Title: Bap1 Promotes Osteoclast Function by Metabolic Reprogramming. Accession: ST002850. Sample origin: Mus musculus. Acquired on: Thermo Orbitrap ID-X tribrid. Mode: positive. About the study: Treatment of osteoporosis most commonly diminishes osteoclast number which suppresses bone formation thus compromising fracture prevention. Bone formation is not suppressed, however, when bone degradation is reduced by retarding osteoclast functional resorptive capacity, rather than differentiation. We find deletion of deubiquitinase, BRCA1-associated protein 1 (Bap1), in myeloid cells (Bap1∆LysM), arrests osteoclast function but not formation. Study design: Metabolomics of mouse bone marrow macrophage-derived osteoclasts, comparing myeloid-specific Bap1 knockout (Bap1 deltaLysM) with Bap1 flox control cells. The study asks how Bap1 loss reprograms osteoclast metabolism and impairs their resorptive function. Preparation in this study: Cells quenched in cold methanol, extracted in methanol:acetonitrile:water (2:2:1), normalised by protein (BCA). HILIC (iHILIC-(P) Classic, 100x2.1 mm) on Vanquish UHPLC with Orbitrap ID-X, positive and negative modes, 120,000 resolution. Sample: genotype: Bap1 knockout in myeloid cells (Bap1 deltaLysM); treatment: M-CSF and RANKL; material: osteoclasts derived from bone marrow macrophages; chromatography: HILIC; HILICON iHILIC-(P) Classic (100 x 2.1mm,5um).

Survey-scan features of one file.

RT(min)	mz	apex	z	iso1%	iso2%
9.26	100.112	7.2e3	-	-	-
9.26	300.780	6.5e3	-	-	-
9.26	241.155	6.1e3	-	-	-
9.26	115.070	4.7e3	-	-	-
9.26	146.118	4.2e3	-	-	-
9.26	180.102	3.9e3	-	-	-
9.26	168.102	3.8e3	-	-	-
9.26	121.040	3.7e3	-	-	-
9.30	136.062	5.7e4	-	-	-
9.30	189.135	1.3e4	-	-	-
9.30	253.964	4.9e3	-	-	-
9.30	131.112	4.8e3	-	-	-
9.33	254.161	6.3e4	1	12	-
9.33	111.080	7.3e3	-	-	-
9.33	181.097	3.6e3	-	-	-
9.36	171.113	6.9e4	-	-	-
9.36	123.080	4.0e4	-	-	-
9.36	73.076	2.3e4	-	-	-
9.36	133.063	7.6e3	-	-	-
9.36	112.076	7.4e3	-	-	-
9.36	328.696	6.3e3	-	-	-
9.36	102.091	5.7e3	-	-	-
9.36	133.076	5.6e3	-	-	-
9.36	139.098	4.8e3	-	-	-
9.36	150.103	4.5e3	-	-	-
9.36	219.994	4.4e3	-	-	-
9.36	127.062	3.9e3	-	-	-
9.36	208.133	2.4e3	-	-	-
9.39	596.809	9.6e3	-	-	-
9.39	266.160	8.5e3	-	-	-
9.39	382.903	7.6e3	-	-	-
9.39	344.228	4.6e3	-	-	-
9.39	393.907	4.5e3	-	-	-
9.39	164.082	3.8e3	-	-	-
9.39	167.107	3.6e3	-	-	-
9.39	172.133	3.6e3	-	-	-
9.39	437.915	3.3e3	-	-	-
9.39	224.164	2.8e3	-	-	-
9.42	291.272	4.2e3	-	-	-
9.42	320.894	4.1e3	-	-	-
9.42	254.175	4.1e3	-	-	-
9.42	255.159	3.9e3	-	-	-
9.42	109.065	3.9e3	-	-	-
9.42	125.038	3.7e3	-	-	-
9.46	214.647	1.3e4	-	-	-
9.46	460.837	4.7e3	-	-	-
9.46	454.829	3.5e3	-	-	-
9.46	313.176	3.0e3	-	-	-
9.49	369.250	2.7e4	1	20	-
9.49	180.138	7.0e3	-	-	-
9.49	147.092	4.5e3	-	-	-
9.49	302.927	4.5e3	-	-	-
9.49	228.159	4.4e3	-	-	-
9.49	200.128	4.1e3	-	-	-
9.52	198.953	7.9e4	-	-	-
9.52	357.250	6.7e4	1	18	-
9.52	124.087	6.3e4	-	-	-
9.52	179.128	1.6e4	-	-	-
9.52	721.507	5.3e3	-	-	-
9.52	150.055	4.7e3	-	-	-
9.52	186.124	4.4e3	-	-	-
9.52	179.093	3.8e3	-	-	-
9.52	155.107	3.7e3	-	-	-
9.55	127.087	1.8e4	-	-	-
9.55	188.070	7.2e3	-	-	-
9.55	141.066	7.1e3	-	-	-
9.55	185.128	5.8e3	-	-	-
9.55	298.187	5.6e3	-	-	-
9.55	193.133	4.8e3	-	-	-
9.55	211.133	4.6e3	-	-	-
9.55	199.152	4.4e3	-	-	-
9.55	135.055	4.3e3	-	-	-
9.55	116.037	4.3e3	-	-	-
9.55	184.133	3.9e3	-	-	-
9.55	309.094	3.7e3	-	-	-
9.55	277.199	3.7e3	-	-	-
9.55	618.791	3.2e3	-	-	-
9.55	220.133	2.9e3	-	-	-
9.55	225.135	2.7e3	-	-	-
9.55	158.092	2.6e3	-	-	-
9.55	140.002	2.5e3	-	-	-
9.58	136.062	6.3e4	-	-	-
9.58	130.050	1.0e4	-	-	-
9.58	133.063	8.4e3	-	-	-
9.58	148.060	6.8e3	-	-	-
9.58	772.772	5.2e3	-	-	-
9.58	113.060	4.4e3	-	-	-
9.58	410.041	3.8e3	-	-	-
9.58	193.108	3.6e3	-	-	-
9.58	147.055	3.0e3	-	-	-
9.62	132.077	1.4e5	-	-	-
9.62	123.100	4.1e4	-	-	-
9.62	268.104	2.6e4	-	-	-
9.62	258.110	1.3e4	-	-	-
9.62	162.113	9.6e3	-	-	-
9.62	126.022	8.5e3	-	-	-
9.62	103.087	6.4e3	-	-	-
9.62	109.101	6.0e3	-	-	-
9.62	204.123	4.6e3	-	-	-
9.62	280.945	4.5e3	-	-	-
9.62	588.838	4.0e3	-	-	-
9.62	278.211	3.7e3	-	-	-
9.62	336.202	3.1e3	-	-	-
9.65	125.082	8.5e3	-	-	-
9.65	97.040	6.6e3	-	-	-
9.65	105.954	5.0e3	-	-	-
9.65	134.081	4.8e3	-	-	-
9.65	137.046	4.4e3	-	-	-
9.65	214.927	4.4e3	-	-	-
9.65	169.133	3.8e3	-	-	-
9.65	199.108	3.6e3	-	-	-
9.68	258.920	7.4e3	-	-	-
9.68	111.080	6.7e3	-	-	-
9.68	258.891	5.1e3	-	-	-
9.68	137.065	4.5e3	-	-	-
9.68	128.107	4.5e3	-	-	-
9.71	124.087	6.7e4	-	-	-
9.71	112.087	1.5e4	-	-	-
9.71	173.478	1.5e4	-	-	-
9.71	105.070	7.5e3	-	-	-
9.71	133.063	6.9e3	-	-	-
9.71	412.873	6.7e3	-	-	-
9.71	482.862	5.7e3	-	-	-
9.71	243.158	5.7e3	-	-	-
9.71	153.091	5.1e3	-	-	-
9.71	146.118	4.7e3	-	-	-
9.71	279.960	4.3e3	-	-	-
9.71	113.035	4.3e3	-	-	-
9.71	87.067	4.2e3	-	-	-
9.71	119.086	3.9e3	-	-	-
9.71	187.108	3.8e3	-	-	-
9.71	181.108	3.7e3	-	-	-
9.71	210.112	3.6e3	-	-	-
9.71	76.039	3.3e3	-	-	-
9.71	412.865	2.3e3	-	-	-
9.74	104.037	1.7e4	-	-	-
9.74	114.103	1.1e4	-	-	-
9.74	103.956	9.0e3	-	-	-
9.74	267.159	2.7e3	-	-	-
9.74	181.097	2.7e3	-	-	-
9.78	133.097	2.5e4	-	-	-
9.78	113.071	1.6e4	-	-	-
9.78	236.909	8.8e3	-	-	-
9.78	401.879	6.5e3	-	-	-
9.78	434.855	6.3e3	-	-	-
9.78	283.175	4.4e3	-	-	-
9.78	142.086	4.2e3	-	-	-
9.78	150.066	3.9e3	-	-	-
9.78	166.123	3.9e3	-	-	-
9.78	324.909	3.8e3	-	-	-
9.78	693.738	3.6e3	-	-	-
9.78	197.117	3.6e3	-	-	-
9.78	280.873	3.5e3	-	-	-
9.78	125.096	3.2e3	-	-	-
9.81	130.109	1.0e5	-	-	-
9.81	136.062	6.8e4	-	-	-
9.81	91.029	4.6e4	-	-	-
9.81	116.071	4.2e4	-	-	-
9.81	145.097	7.3e3	-	-	-
9.81	119.060	6.6e3	-	-	-
9.81	183.102	5.2e3	-	-	-
9.81	106.086	4.3e3	-	-	-
9.81	155.093	4.3e3	-	-	-
9.81	85.040	3.7e3	-	-	-
9.81	89.035	3.5e3	-	-	-
9.81	89.115	3.4e3	-	-	-
9.84	255.097	6.1e4	1	12	-
9.84	116.090	1.1e4	-	-	-
9.84	228.145	9.0e3	-	-	-
9.84	215.128	3.9e3	-	-	-
9.84	163.087	3.2e3	-	-	-
9.84	146.165	3.2e3	-	-	-
9.84	390.882	2.5e3	-	-	-
9.84	656.775	2.2e3	-	-	-
9.87	102.128	6.8e4	-	-	-
9.87	275.988	4.3e3	-	-	-
9.87	269.175	3.3e3	-	-	-
9.87	313.176	2.8e3	-	-	-
9.87	99.067	2.8e3	-	-	-
9.90	160.076	2.5e4	-	-	-
9.90	676.712	6.6e3	-	-	-
9.90	153.102	4.4e3	-	-	-
9.90	259.975	4.0e3	-	-	-
9.97	186.112	5.7e3	-	-	-
9.97	150.077	3.7e3	-	-	-
9.97	728.808	3.1e3	-	-	-
10.00	161.128	4.2e4	-	-	-
10.00	173.479	1.3e4	-	-	-
10.00	88.087	7.2e3	-	-	-
10.00	188.128	5.8e3	-	-	-
10.00	108.081	4.9e3	-	-	-
10.00	189.135	4.7e3	-	-	-
10.00	195.092	3.4e3	-	-	-
10.03	130.109	1.0e5	-	-	-
10.03	144.102	1.6e4	-	-	-
10.03	770.809	4.9e3	-	-	-
10.03	594.833	4.4e3	-	-	-
10.03	177.102	4.4e3	-	-	-
10.03	161.079	3.5e3	-	-	-
10.03	193.122	3.0e3	-	-	-
